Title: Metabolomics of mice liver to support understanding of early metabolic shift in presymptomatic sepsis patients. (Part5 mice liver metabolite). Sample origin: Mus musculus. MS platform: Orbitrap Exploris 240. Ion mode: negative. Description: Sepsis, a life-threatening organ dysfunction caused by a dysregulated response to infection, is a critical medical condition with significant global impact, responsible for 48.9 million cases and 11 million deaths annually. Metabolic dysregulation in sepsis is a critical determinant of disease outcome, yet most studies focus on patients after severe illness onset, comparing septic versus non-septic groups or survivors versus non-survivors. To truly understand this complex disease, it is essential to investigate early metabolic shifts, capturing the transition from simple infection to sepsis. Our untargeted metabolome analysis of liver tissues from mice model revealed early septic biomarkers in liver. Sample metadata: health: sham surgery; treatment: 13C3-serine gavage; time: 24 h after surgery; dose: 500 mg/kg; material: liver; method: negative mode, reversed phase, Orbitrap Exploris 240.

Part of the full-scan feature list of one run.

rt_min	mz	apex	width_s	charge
4.54	219.009	7.7e4	3	-
4.54	193.944	6.5e4	3	-
4.54	375.182	5.4e4	3	-
4.55	521.285	2.8e5	3	1
4.55	387.225	7.0e4	3	-
4.56	296.956	3.4e5	3	1
4.56	313.959	2.8e5	3	-
4.56	152.023	1.2e5	3	-
4.56	286.928	1.1e5	3	-
4.56	250.951	1.0e5	3	-
4.56	341.954	8.9e4	3	-
4.56	303.930	8.8e4	3	-
4.56	337.960	8.5e4	3	-
4.56	154.036	7.6e4	3	-
4.56	344.031	6.5e4	3	-
4.56	364.981	5.8e4	3	-
4.56	150.018	5.6e4	3	-
4.56	279.954	5.2e4	3	-
4.56	303.913	5.2e4	3	-
4.56	442.887	4.9e4	3	-
4.57	227.894	2.4e5	5	-
4.57	197.902	1.6e5	3	-
4.57	315.204	1.1e5	3	-
4.57	276.899	1.1e5	3	-
4.57	211.109	7.2e4	19	1
4.57	278.896	6.3e4	3	-
4.57	199.899	6.2e4	3	-
4.57	288.925	5.0e4	3	-
4.57	318.938	4.5e4	3	-
4.57	396.881	4.5e4	3	-
4.58	248.925	2.1e5	4	-
4.59	308.125	2.1e5	3	-
4.59	295.094	1.6e5	3	-
4.61	576.020	3.5e5	2	1
4.61	407.052	2.9e5	3	1
4.61	281.114	2.7e5	3	-
4.61	383.990	2.4e5	2	1
4.61	116.929	2.2e5	42	-
4.61	111.020	2.1e5	3	-
4.61	162.982	2.1e5	7	-
4.61	371.920	2.1e5	3	-
4.61	302.045	2.1e5	3	-
4.61	488.917	1.8e5	3	1
4.61	390.934	1.4e5	3	-
4.61	365.932	1.3e5	3	-
4.61	332.958	1.2e5	3	-
4.61	331.036	1.2e5	3	-
4.61	246.072	9.6e4	3	-
4.61	187.109	9.2e4	3	-
4.61	110.025	9.1e4	2	-
4.61	244.059	7.8e4	3	-
4.61	153.030	7.6e4	3	-
4.61	356.000	7.5e4	3	-
4.61	203.082	7.1e4	3	-
4.61	455.973	6.8e4	3	-
4.61	375.961	6.5e4	4	-
4.61	400.962	6.5e4	4	-
4.61	395.096	6.4e4	3	-
4.61	357.997	5.6e4	3	-
4.61	229.039	5.4e4	3	-
4.61	487.910	5.3e4	3	-
4.61	423.047	4.6e4	3	-
4.62	134.865	3.5e5	27	-
4.62	136.863	1.4e5	27	-
4.62	102.934	6.9e4	33	-
4.62	152.035	6.7e4	3	-
4.62	410.975	6.1e4	3	-
4.62	427.938	5.1e4	3	-
4.62	442.912	4.7e4	3	-
4.62	500.918	4.5e4	3	-
4.63	219.081	3.3e5	3	-
4.63	347.110	9.4e4	3	-
4.63	348.166	8.6e4	3	-
4.64	103.040	3.4e5	4	-
4.65	276.102	1.0e5	2	-
4.66	336.168	9.6e4	3	-
4.66	440.038	8.0e4	3	-
4.66	345.039	5.9e4	3	-
4.67	339.838	8.4e4	22	-
4.68	403.068	1.2e5	3	-
4.68	393.040	1.2e5	3	-
4.68	358.071	7.5e4	3	-
4.68	138.907	7.4e4	25	-
4.68	360.071	5.5e4	3	-
4.70	332.146	6.6e4	2	-
4.71	247.963	8.3e4	7	-
4.71	227.905	8.1e4	3	-
4.72	155.874	3.3e5	21	-
4.72	157.872	2.3e5	20	-
4.72	237.934	7.9e4	7	-
4.72	304.152	6.9e4	3	-
4.72	159.869	5.1e4	21	-
4.72	92.920	5.0e4	24	-
4.73	258.182	3.4e5	3	1
4.74	89.024	3.3e5	3	-
4.74	249.934	2.9e5	3	-
4.74	259.962	1.3e5	3	-
4.74	251.931	9.5e4	3	-
4.74	285.910	9.2e4	5	-
4.74	201.088	8.0e4	3	-
